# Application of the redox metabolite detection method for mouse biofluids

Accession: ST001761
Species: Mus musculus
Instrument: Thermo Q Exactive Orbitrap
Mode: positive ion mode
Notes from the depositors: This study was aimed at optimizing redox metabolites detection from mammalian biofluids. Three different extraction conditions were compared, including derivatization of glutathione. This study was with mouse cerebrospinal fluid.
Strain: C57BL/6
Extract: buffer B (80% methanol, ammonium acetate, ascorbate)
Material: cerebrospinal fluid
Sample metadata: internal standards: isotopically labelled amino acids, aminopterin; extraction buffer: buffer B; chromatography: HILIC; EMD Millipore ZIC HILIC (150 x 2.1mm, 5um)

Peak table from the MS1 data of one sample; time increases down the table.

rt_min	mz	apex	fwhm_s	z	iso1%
19.09	137.025	1.5e4	20	-	-
19.09	227.164	1.5e4	8	-	-
19.11	214.939	2.2e4	50	-	-
19.11	422.838	2.0e4	21	-	-
19.11	126.091	1.9e4	50	-	-
19.14	322.879	4.1e4	26	-	-
19.14	139.050	3.0e4	9	-	-
19.14	115.075	2.8e4	45	-	-
19.14	280.911	2.4e4	21	-	-
19.14	462.819	2.4e4	17	-	-
19.14	572.791	1.7e4	9	-	-
19.14	200.173	1.7e4	9	-	-
19.14	141.102	1.6e4	11	-	-
19.16	306.902	4.6e4	14	-	-
19.16	366.868	3.5e4	18	-	-
19.16	202.933	2.8e4	23	-	-
19.16	196.133	2.5e4	211	-	-
19.16	184.920	2.2e4	44	-	-
19.16	372.065	2.0e4	20	-	-
19.16	230.175	1.9e4	9	-	-
19.16	145.170	1.8e4	14	-	-
19.16	154.123	1.7e4	30	-	-
19.16	116.016	1.7e4	9	-	-
19.16	153.102	1.6e4	14	-	-
19.19	284.920	5.0e4	17	-	-
19.19	454.842	4.2e4	23	-	-
19.19	240.930	3.9e4	21	-	-
19.19	346.894	3.6e4	23	-	-
19.19	412.866	3.1e4	17	-	-
19.19	388.850	3.0e4	26	-	-
19.19	262.912	2.0e4	12	-	-
19.19	384.879	2.0e4	33	-	-
19.19	405.299	2.0e4	62	-	-
19.19	472.833	1.9e4	12	-	-
19.19	181.159	1.3e4	14	-	-
19.21	250.891	4.7e4	26	-	-
19.21	358.879	3.8e4	24	-	-
19.21	356.855	2.4e4	23	-	-
19.21	550.217	2.1e4	8	-	-
19.21	223.096	2.0e4	146	-	-
19.21	460.822	1.8e4	33	-	-
19.21	87.044	1.8e4	36	-	-
19.21	450.850	1.6e4	15	-	-
19.24	206.943	5.4e4	27	-	-
19.24	348.877	3.2e4	17	-	-
19.24	692.748	3.0e4	66	-	-
19.24	332.900	2.3e4	17	-	-
19.24	237.169	2.2e4	50	-	-
19.24	83.060	2.1e4	30	-	-
19.24	247.226	2.0e4	15	-	-
19.24	534.813	1.9e4	17	-	-
19.24	516.818	1.9e4	17	-	-
19.24	165.091	1.8e4	75	-	-
19.24	272.914	1.7e4	8	-	-
19.24	488.357	1.4e4	12	-	-
19.26	398.872	4.6e4	14	-	-
19.26	480.821	3.4e4	26	-	-
19.26	464.843	3.2e4	30	-	-
19.26	128.947	3.1e4	44	-	-
19.26	316.904	2.4e4	9	-	-
19.26	125.060	2.0e4	39	-	-
19.26	578.796	2.0e4	8	-	-
19.26	750.732	1.8e4	9	-	-
19.26	495.825	1.5e4	14	-	-
19.29	652.756	5.4e4	27	-	-
19.29	444.851	4.3e4	57	-	-
19.29	478.837	3.4e4	14	-	-
19.29	159.065	2.8e4	20	-	-
19.29	280.923	2.3e4	20	-	-
19.29	539.163	2.2e4	113	-	-
19.31	312.907	4.4e4	63	-	-
19.31	656.777	3.0e4	14	-	-
19.31	798.711	2.7e4	17	-	-
19.31	508.826	2.1e4	12	-	-
19.31	150.128	1.9e4	36	-	-
19.34	550.813	2.3e4	18	-	-
19.34	561.806	2.0e4	11	-	-
19.34	288.195	1.9e4	78	-	-
19.36	273.167	3.4e4	65	-	-
19.36	168.138	2.4e4	252	-	-
19.36	87.092	2.4e4	62	-	-
19.36	157.086	1.9e4	24	-	-
19.39	528.854	2.6e4	11	-	-
19.39	173.117	2.2e4	27	-	-
19.39	240.142	2.2e4	12	-	-
19.39	142.005	1.8e4	12	-	-
19.42	601.846	4.2e4	14	-	-
19.42	590.806	4.1e4	47	-	-
19.42	657.776	3.4e4	32	-	-
19.42	448.850	2.8e4	47	-	-
19.42	785.734	2.6e4	14	-	-
19.42	570.807	2.6e4	24	-	-
19.44	128.958	5.6e4	38	-	-
19.44	553.813	5.4e4	42	-	-
19.44	835.756	5.1e4	41	-	-
19.44	139.050	3.0e4	14	-	-
19.44	890.706	2.7e4	36	-	-
19.44	676.768	2.6e4	14	-	-
19.44	696.768	2.5e4	26	-	-
19.44	239.127	2.4e4	17	-	-
